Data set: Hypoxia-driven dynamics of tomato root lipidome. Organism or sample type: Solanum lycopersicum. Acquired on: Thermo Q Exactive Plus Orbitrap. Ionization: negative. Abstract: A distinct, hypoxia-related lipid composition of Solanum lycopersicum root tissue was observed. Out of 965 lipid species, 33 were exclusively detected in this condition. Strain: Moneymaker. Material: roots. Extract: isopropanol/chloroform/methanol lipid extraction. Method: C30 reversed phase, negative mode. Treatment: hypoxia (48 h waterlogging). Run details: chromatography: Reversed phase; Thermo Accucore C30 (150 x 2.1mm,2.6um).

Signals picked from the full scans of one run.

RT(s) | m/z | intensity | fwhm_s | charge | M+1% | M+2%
824 | 702.508 | 1.1e5 | 12 | 1 | 45 | -
825 | 116.920 | 1.7e5 | 4 | - | - | -
826 | 773.534 | 3.0e5 | 15 | 1 | 50 | -
826 | 112.980 | 9.9e4 | 10 | - | - | -
827 | 975.626 | 2.6e5 | 15 | 1 | 56 | 20
828 | 861.550 | 2.8e5 | 8 | 1 | 49 | 15
829 | 248.960 | 1.8e5 | 10 | 1 | 6 | -
830 | 987.626 | 9.9e4 | 8 | 1 | 52 | 19
831 | 800.545 | 7.9e4 | 18 | 1 | 46 | -
831 | 187.097 | 3.9e5 | 9 | 1 | 11 | -
831 | 173.081 | 2.6e5 | 6 | 1 | 7 | -
831 | 131.034 | 2.2e5 | 5 | - | - | -
831 | 159.065 | 1.8e5 | 5 | - | - | -
831 | 117.018 | 1.7e5 | 6 | - | - | -
831 | 128.034 | 1.3e5 | 6 | - | - | -
831 | 131.070 | 7.4e4 | 350 | - | - | -
833 | 293.176 | 2.7e5 | 9 | 1 | 18 | -
836 | 134.893 | 1.6e5 | 17 | - | - | -
836 | 113.925 | 1.5e5 | 11 | - | - | -
836 | 849.550 | 2.9e5 | 7 | 1 | 50 | 14
836 | 113.023 | 1.6e5 | 19 | - | - | -
837 | 112.980 | 1.3e5 | 13 | - | - | -
838 | 837.574 | 8.5e4 | 9 | 1 | 51 | -
839 | 443.353 | 1.8e5 | 10 | 1 | 33 | -
839 | 708.546 | 9.9e4 | 8 | - | - | -
841 | 112.981 | 1.5e5 | 3 | - | - | -
841 | 766.540 | 2.9e5 | 7 | 1 | 53 | -
842 | 213.910 | 5.8e4 | 21 | - | - | -
842 | 682.524 | 5.3e4 | 6 | - | - | -
843 | 786.529 | 3.7e5 | 9 | 1 | 47 | 16
843 | 117.935 | 3.3e5 | 38 | - | - | -
843 | 685.482 | 2.0e5 | 18 | 1 | 45 | -
843 | 113.023 | 1.8e5 | 4 | - | - | -
843 | 112.980 | 1.7e5 | 11 | - | - | -
843 | 226.978 | 3.4e5 | 10 | 1 | 6 | -
843 | 142.928 | 1.9e5 | 26 | - | - | -
843 | 258.901 | 1.3e5 | 17 | - | - | -
843 | 147.920 | 7.0e4 | 160 | - | - | -
844 | 113.925 | 2.2e5 | 8 | - | - | -
844 | 113.023 | 2.0e5 | 4 | - | - | -
844 | 160.917 | 7.7e4 | 24 | - | - | -
844 | 200.858 | 5.7e4 | 16 | - | - | -
844 | 122.023 | 5.6e4 | 79 | - | - | -
844 | 162.892 | 5.6e4 | 20 | - | - | -
845 | 160.973 | 1.7e5 | 37 | - | - | -
845 | 121.028 | 1.3e5 | 80 | - | - | -
845 | 157.050 | 6.4e4 | 381 | - | - | -
846 | 112.981 | 1.2e5 | 10 | - | - | -
847 | 146.922 | 1.1e5 | 11 | - | - | -
848 | 113.024 | 1.5e5 | 3 | - | - | -
849 | 112.945 | 1.1e5 | 10 | - | - | -
849 | 113.022 | 9.8e4 | 2 | - | - | -
850 | 146.922 | 1.0e5 | 8 | - | - | -
851 | 447.384 | 6.2e4 | 11 | 1 | 37 | -
852 | 113.023 | 1.4e5 | 4 | - | - | -
852 | 134.893 | 1.8e5 | 8 | - | - | -
852 | 112.980 | 1.2e5 | 4 | - | - | -
855 | 113.023 | 1.3e5 | 6 | - | - | -
857 | 112.980 | 1.1e5 | 8 | - | - | -
857 | 954.660 | 2.1e5 | 13 | 1 | 64 | 19
857 | 136.890 | 5.7e4 | 18 | - | - | -
859 | 112.981 | 1.1e5 | 4 | - | - | -
859 | 567.382 | 1.8e5 | 11 | 1 | 34 | 30
859 | 146.922 | 1.1e5 | 5 | - | - | -
859 | 951.513 | 7.4e4 | 11 | 1 | 72 | -
860 | 773.534 | 1.4e5 | 7 | 1 | 45 | 14
860 | 778.561 | 9.1e4 | 9 | 1 | 59 | 17
861 | 766.540 | 6.1e4 | 8 | 1 | 64 | -
861 | 113.022 | 1.2e5 | 3 | - | - | -
863 | 112.981 | 1.2e5 | 8 | - | - | -
864 | 112.945 | 1.4e5 | 9 | - | - | -
864 | 112.980 | 1.5e5 | 8 | - | - | -
865 | 754.540 | 3.6e5 | 11 | 1 | 42 | 13
865 | 113.023 | 1.4e5 | 1 | - | - | -
865 | 800.562 | 1.6e5 | 11 | - | - | -
865 | 650.498 | 6.8e4 | 6 | 1 | 45 | -
866 | 112.946 | 1.3e5 | 4 | - | - | -
866 | 146.922 | 1.2e5 | 20 | - | - | -
867 | 799.558 | 2.7e5 | 12 | - | - | -
867 | 411.384 | 3.3e5 | 10 | 1 | 26 | 4
867 | 761.534 | 2.5e5 | 13 | 1 | 42 | -
867 | 867.545 | 5.7e4 | 7 | 1 | 53 | 19
869 | 431.353 | 3.9e5 | 12 | 1 | 29 | -
869 | 842.592 | 2.1e5 | 12 | - | - | -
869 | 113.023 | 1.4e5 | 3 | - | - | -
869 | 112.981 | 1.3e5 | 3 | - | - | -
869 | 112.945 | 1.0e5 | 2 | - | - | -
871 | 843.596 | 9.8e4 | 13 | - | - | -
871 | 603.340 | 9.8e4 | 12 | 1 | 41 | 17
872 | 601.344 | 1.5e5 | 12 | 1 | 39 | -
873 | 113.024 | 1.1e5 | 2 | - | - | -
873 | 112.946 | 1.0e5 | 3 | - | - | -
873 | 113.925 | 9.9e4 | 5 | - | - | -
874 | 113.023 | 1.5e5 | 4 | - | - | -
876 | 606.453 | 5.4e4 | 10 | - | - | -
877 | 825.574 | 2.6e5 | 12 | 1 | 55 | 16
877 | 963.627 | 2.0e5 | 13 | 1 | 52 | 18
877 | 112.945 | 1.3e5 | 5 | - | - | -
877 | 637.469 | 6.5e4 | 9 | - | - | -
877 | 705.456 | 5.6e4 | 10 | - | - | -
